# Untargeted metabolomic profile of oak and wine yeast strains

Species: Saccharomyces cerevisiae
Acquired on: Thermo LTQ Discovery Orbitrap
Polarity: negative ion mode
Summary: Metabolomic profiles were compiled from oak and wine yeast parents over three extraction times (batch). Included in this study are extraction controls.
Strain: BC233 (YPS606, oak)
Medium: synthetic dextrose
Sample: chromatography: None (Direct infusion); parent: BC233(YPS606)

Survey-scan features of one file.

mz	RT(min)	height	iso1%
168.992	0.21	1.4e5	-
326.110	0.21	1.3e5	-
303.952	0.21	8.0e4	-
354.153	0.21	8.0e4	-
228.920	0.21	5.6e4	-
335.080	0.21	5.4e4	-
321.101	0.21	3.6e4	-
108.997	0.21	3.2e4	-
115.004	0.21	2.7e4	-
145.063	0.22	1.1e6	-
113.025	0.22	3.9e5	-
131.083	0.22	2.9e5	-
254.866	0.22	2.2e5	-
143.036	0.22	1.3e5	-
555.156	0.22	9.9e4	-
344.034	0.22	8.4e4	-
87.009	0.22	8.2e4	-
178.974	0.22	6.9e4	-
139.008	0.22	6.2e4	-
157.032	0.22	6.1e4	-
382.968	0.22	5.8e4	-
180.932	0.22	4.6e4	-
281.980	0.22	3.8e4	-
321.212	0.22	3.3e4	-
174.078	0.22	3.2e4	-
532.999	0.22	3.0e4	-
66.086	0.22	2.4e4	-
367.106	0.23	2.8e6	12
325.126	0.23	3.3e5	16
247.064	0.23	2.7e5	-
184.003	0.23	1.6e5	-
154.063	0.23	1.2e5	-
292.822	0.23	1.1e5	-
168.029	0.23	1.0e5	-
217.013	0.23	8.3e4	-
336.962	0.23	8.0e4	-
554.159	0.23	6.0e4	-
302.968	0.23	5.6e4	-
319.926	0.23	5.3e4	-
308.796	0.23	4.7e4	-
366.110	0.23	5.7e5	-
307.086	0.23	2.0e5	-
187.043	0.23	1.1e5	-
215.034	0.23	8.7e4	-
205.053	0.23	7.3e4	-
352.937	0.23	5.5e4	-
251.990	0.23	5.1e4	-
782.768	0.23	4.1e4	-
306.089	0.23	4.0e4	-
439.275	0.23	3.2e4	-
71.014	0.24	1.9e5	-
59.014	0.24	1.5e5	-
142.976	0.24	1.1e5	-
141.018	0.24	8.6e4	-
218.878	0.24	8.1e4	-
118.052	0.24	6.8e4	-
398.942	0.24	6.4e4	-
246.067	0.24	6.3e4	-
183.019	0.24	5.3e4	-
216.125	0.24	4.3e4	-
99.009	0.24	2.7e4	-
179.057	0.25	1.2e6	5
359.121	0.25	6.4e5	11
89.025	0.25	3.9e5	-
161.046	0.25	2.0e5	-
225.062	0.25	9.0e4	-
146.066	0.25	6.8e4	-
154.976	0.25	4.3e4	-
202.904	0.26	1.1e5	-
283.031	0.26	1.0e5	-
186.930	0.26	4.5e4	-
153.018	0.26	4.2e4	-
267.964	0.26	3.4e4	-
156.992	0.27	1.2e5	-
131.036	0.27	6.3e4	-
317.161	0.27	4.6e4	-
167.045	0.28	5.7e4	-
143.012	0.28	4.6e4	-
281.109	0.30	1.2e5	-
158.971	0.30	7.3e4	-
256.855	0.30	4.9e4	-
268.861	0.30	4.1e4	-
216.956	0.30	4.0e4	-
149.046	0.30	3.8e4	-
270.850	0.31	6.1e4	-
357.079	0.31	3.0e4	-
240.881	0.31	2.8e4	-
128.960	0.32	7.3e4	-
100.965	0.32	3.8e4	-
236.862	0.33	2.6e5	-
276.854	0.33	1.1e5	-
198.906	0.33	7.8e4	-
330.865	0.33	4.5e4	-
196.963	0.33	4.4e4	-
486.018	0.33	4.4e4	-
318.865	0.33	4.1e4	-
154.916	0.33	3.7e4	-
251.098	0.33	3.7e4	-
304.850	0.34	1.0e5	-
264.951	0.34	8.2e4	-
147.068	0.34	6.4e4	-
222.903	0.35	6.2e4	-
302.891	0.35	6.2e4	-
285.272	0.35	2.6e4	-
173.105	0.36	2.0e5	-
222.886	0.36	7.9e4	-
358.800	0.36	5.2e4	-
60.993	0.36	4.5e4	-
143.109	0.36	2.9e4	-
195.700	0.36	2.6e4	-
116.960	0.36	1.2e5	-
211.061	0.36	7.8e4	-
144.955	0.36	4.4e4	-
680.117	0.36	3.4e4	-
196.930	0.36	2.7e4	-
252.887	0.37	3.6e4	-
323.192	0.37	3.4e4	-
182.911	0.37	3.4e4	-
317.026	0.37	3.2e4	-
220.888	0.38	6.4e5	-
192.995	0.38	1.1e5	-
320.844	0.38	7.8e4	-
238.860	0.38	5.8e4	-
200.924	0.38	3.0e4	-
160.950	0.39	1.8e5	-
159.007	0.39	1.2e5	-
342.826	0.39	1.2e5	-
145.099	0.39	4.7e4	-
354.832	0.39	4.7e4	-
172.930	0.39	4.3e4	-
680.161	0.39	3.9e4	-
173.958	0.39	3.1e4	-
180.953	0.40	3.0e4	-
99.007	0.40	2.7e4	-
260.880	0.41	1.7e5	-
288.875	0.41	1.4e5	-
115.017	0.41	1.1e5	-
254.876	0.41	9.5e4	-
157.064	0.41	9.5e4	-
318.902	0.41	5.9e4	-
143.108	0.41	4.5e4	-
139.025	0.41	3.5e4	-
225.008	0.41	2.8e4	-
178.964	0.41	2.1e4	-
304.870	0.42	9.4e4	-
264.161	0.43	3.6e4	-
399.800	0.43	3.2e4	-
262.992	0.45	4.9e4	-
270.881	0.45	4.0e4	-
381.233	0.45	3.6e4	-
782.769	0.46	3.6e4	-
680.191	0.46	3.4e4	-
330.864	0.46	2.6e4	-
311.297	0.47	4.6e4	-
150.948	0.47	2.8e4	-
326.853	0.48	1.1e5	-
302.928	0.48	1.1e5	-
195.697	0.48	6.6e4	-
196.785	0.48	3.2e4	-
195.087	0.49	7.6e4	-
325.185	0.49	4.3e4	-
84.991	0.49	3.6e4	-
357.082	0.49	2.8e4	-
327.303	0.50	3.6e4	-
680.161	0.51	4.0e4	-
199.002	0.51	2.9e4	-
178.964	0.51	2.8e4	-
699.881	0.52	3.8e4	-
486.025	0.53	5.2e4	-
139.025	0.53	3.8e4	-
162.894	0.54	4.0e4	-
323.190	0.55	4.4e4	-
195.693	0.57	6.5e4	-
680.147	0.57	3.8e4	-
173.958	0.58	3.9e4	-
77.970	0.58	3.8e4	-
95.981	0.61	6.3e4	-
89.025	0.61	2.7e4	-
336.899	0.62	4.7e4	-
486.028	0.62	4.6e4	-
172.930	0.62	4.4e4	-
242.874	0.62	2.0e4	-
99.007	0.63	2.2e4	-
195.690	0.64	5.8e4	-
234.873	0.65	4.3e4	-
486.019	0.66	4.0e4	-
439.275	0.66	3.1e4	-
321.211	0.67	3.6e4	-
139.025	0.67	3.3e4	-
196.786	0.67	3.1e4	-
299.260	0.67	3.6e4	-
216.124	0.67	2.3e4	-
192.904	0.68	2.9e4	-
317.494	0.70	2.7e4	-
116.963	0.70	2.6e4	-
